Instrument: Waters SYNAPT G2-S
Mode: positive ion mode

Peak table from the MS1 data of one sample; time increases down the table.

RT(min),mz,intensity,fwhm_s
18.31,332.902,4.9e2,16
18.32,324.150,4.7e2,22
18.35,516.232,4.4e2,13
18.36,280.115,4.4e2,3
18.38,460.474,6.7e2,47
18.38,539.159,5.5e2,8
18.38,346.129,5.3e2,10
18.38,366.405,4.7e2,3
18.38,215.255,4.5e2,9
18.38,721.489,4.4e2,12
18.39,429.083,8.9e2,43
18.39,544.904,4.8e2,13
18.40,752.211,5.5e2,8
18.40,337.138,4.4e2,12
18.45,327.378,6.1e2,13
18.54,763.215,5.5e2,12
18.59,911.231,5.7e2,10
18.59,516.237,7.8e2,34
18.59,307.127,5.0e2,13
18.59,753.227,4.6e2,3
18.60,503.100,8.3e2,27
18.60,415.031,6.5e2,36
18.60,539.154,5.6e2,15
18.65,874.254,5.3e2,19
18.65,689.189,5.1e2,30
18.65,875.249,5.0e2,10
18.74,356.065,7.5e2,32
18.74,1131.284,7.3e2,7
18.74,324.146,4.8e2,21
18.80,614.172,6.8e2,52
18.82,182.079,7.1e2,26
18.82,268.259,4.5e2,21
18.86,544.900,4.6e2,17
18.86,333.035,4.3e2,11
18.90,332.301,5.4e2,9
18.92,346.345,4.6e2,14
18.94,335.338,5.9e2,7
18.95,516.530,6.6e2,4
18.96,753.227,4.9e2,20
18.96,332.932,4.5e2,4
18.97,911.247,6.9e2,1
18.97,182.079,6.0e2,17
18.97,947.272,4.9e2,9
18.97,948.275,6.2e2,3
18.97,1133.296,5.7e2,38
18.97,874.259,5.1e2,4
18.99,346.341,4.6e2,19
19.01,324.149,4.9e2,9
19.03,1057.294,8.8e2,9
19.03,327.377,6.9e2,35
19.03,539.157,5.7e2,50
19.03,947.274,5.7e2,6
19.12,460.477,4.8e2,8
19.12,332.961,4.5e2,16
19.12,307.125,4.5e2,18
19.12,763.199,4.4e2,10
19.13,530.522,4.8e2,14
19.14,985.265,5.3e2,13
19.16,488.507,4.6e2,5
19.18,488.502,7.4e2,15
19.19,341.014,6.1e2,14
19.19,343.291,5.5e2,12
19.19,570.584,4.3e2,7
19.25,837.224,5.9e2,7
19.25,324.150,4.5e2,8
19.26,753.229,5.7e2,10
19.26,333.003,4.6e2,9
19.37,285.327,5.6e2,1
19.37,949.274,5.0e2,5
19.38,873.253,5.2e2,17
19.41,763.211,5.3e2,20
19.42,874.254,4.9e2,29
19.42,1059.283,4.6e2,14
19.43,947.267,7.0e2,8
19.43,911.239,5.6e2,4
19.43,522.591,4.4e2,13
19.46,332.941,5.7e2,11
19.47,376.352,5.2e2,12
19.47,324.148,4.9e2,6
19.47,614.181,4.9e2,7
19.47,74.930,4.8e2,10
19.58,346.302,4.9e2,5
19.60,327.378,5.4e2,6
19.64,335.340,6.8e2,10
19.64,366.406,6.6e2,6
19.64,368.420,5.5e2,19
19.64,519.132,5.2e2,3
19.64,689.189,4.4e2,18
19.65,614.173,5.7e2,11
19.67,873.260,7.9e2,2
19.68,440.207,5.3e2,6
19.68,570.589,9.0e2,32
19.73,948.266,8.9e2,6
19.73,1131.304,8.4e2,11
19.73,876.255,6.2e2,8
19.73,1022.290,6.2e2,7
19.73,1132.287,6.0e2,7
19.73,950.271,5.9e2,10
19.73,911.248,4.4e2,7
19.80,332.966,6.0e2,3
19.80,269.298,4.5e2,12
19.80,332.795,4.7e2,4
19.81,1056.265,6.2e2,2
19.81,332.983,4.9e2,9
19.81,286.304,4.4e2,7
19.81,286.307,4.6e2,7
19.82,111.091,8.0e2,2
19.82,332.959,5.7e2,4
19.82,346.306,4.6e2,5
19.82,516.234,7.3e2,29
19.82,836.234,4.4e2,2
19.84,875.250,5.4e2,21
19.84,983.249,5.3e2,4
19.84,269.096,5.0e2,5
19.85,333.000,4.6e2,5
19.87,332.937,6.2e2,5
19.87,947.263,6.2e2,7
19.88,488.503,7.3e2,22
19.88,355.069,7.6e2,3
19.88,183.192,4.9e2,15
19.89,516.239,6.1e2,4
19.89,374.336,4.9e2,7
19.90,230.243,5.8e2,10
19.90,522.590,4.7e2,19
19.93,519.131,4.6e2,6
19.93,332.300,4.5e2,19
19.93,346.341,4.5e2,9
19.95,1022.293,8.0e2,4
19.95,111.092,5.4e2,7
19.95,1021.283,5.1e2,5
19.99,948.267,7.5e2,7
19.99,269.098,5.4e2,9
20.00,910.236,8.1e2,7
20.00,333.037,4.7e2,3
20.00,332.989,4.5e2,6
20.01,688.196,5.0e2,2
20.01,366.404,5.4e2,4
20.01,488.508,4.7e2,3
20.02,836.232,6.1e2,7
20.04,614.164,5.5e2,2
20.05,376.352,6.0e2,24
20.05,984.247,4.9e2,7
20.06,332.692,4.9e2,2
20.09,689.187,4.8e2,14
20.10,948.276,5.8e2,8
20.11,268.262,5.3e2,10
20.11,753.229,5.7e2,5
20.12,415.030,6.0e2,5
20.12,80.947,4.8e2,6
20.17,873.254,8.6e2,14
20.17,1022.289,6.2e2,6
20.19,614.169,5.6e2,10
20.19,269.300,4.6e2,9
20.23,332.986,6.5e2,10
20.24,614.179,5.0e2,11
20.27,516.241,6.1e2,9
20.27,984.260,9.1e2,38
20.27,688.190,8.6e2,13
20.27,269.097,7.1e2,8
20.27,154.084,5.8e2,4
20.27,332.887,5.4e2,4
20.28,327.377,6.1e2,16
20.28,542.557,5.5e2,9
20.29,114.892,6.3e2,6
20.29,332.953,5.2e2,4
20.32,516.236,9.1e2,26
20.32,128.117,6.9e2,21
20.32,346.306,5.0e2,27
20.32,341.016,4.4e2,9
20.33,503.101,6.3e2,10
20.33,333.003,4.6e2,8
20.37,415.034,5.6e2,7
20.44,1131.305,9.0e2,11
20.45,1059.277,4.8e2,11
20.46,985.261,5.9e2,19
20.46,947.274,5.0e2,11
20.50,503.096,5.7e2,4
20.50,332.917,5.0e2,4
20.52,910.236,8.6e2,5
20.52,1058.293,5.6e2,7
20.52,542.564,4.4e2,7
20.57,333.045,4.4e2,15
20.57,332.928,5.4e2,10
20.58,571.593,5.8e2,30
20.58,268.259,5.4e2,6
20.58,542.559,4.5e2,16
20.61,873.253,8.1e2,9
20.61,948.270,7.5e2,6
20.61,763.207,6.5e2,27
20.61,875.254,6.4e2,6
20.61,947.266,6.2e2,8
20.61,1022.289,4.7e2,8
20.68,503.096,4.5e2,7
20.68,253.116,5.2e2,27
20.69,128.118,6.1e2,5
20.69,80.947,5.4e2,6
20.71,269.097,6.0e2,4
20.74,947.275,5.7e2,3
20.76,949.272,6.2e2,13
20.76,286.306,5.8e2,15
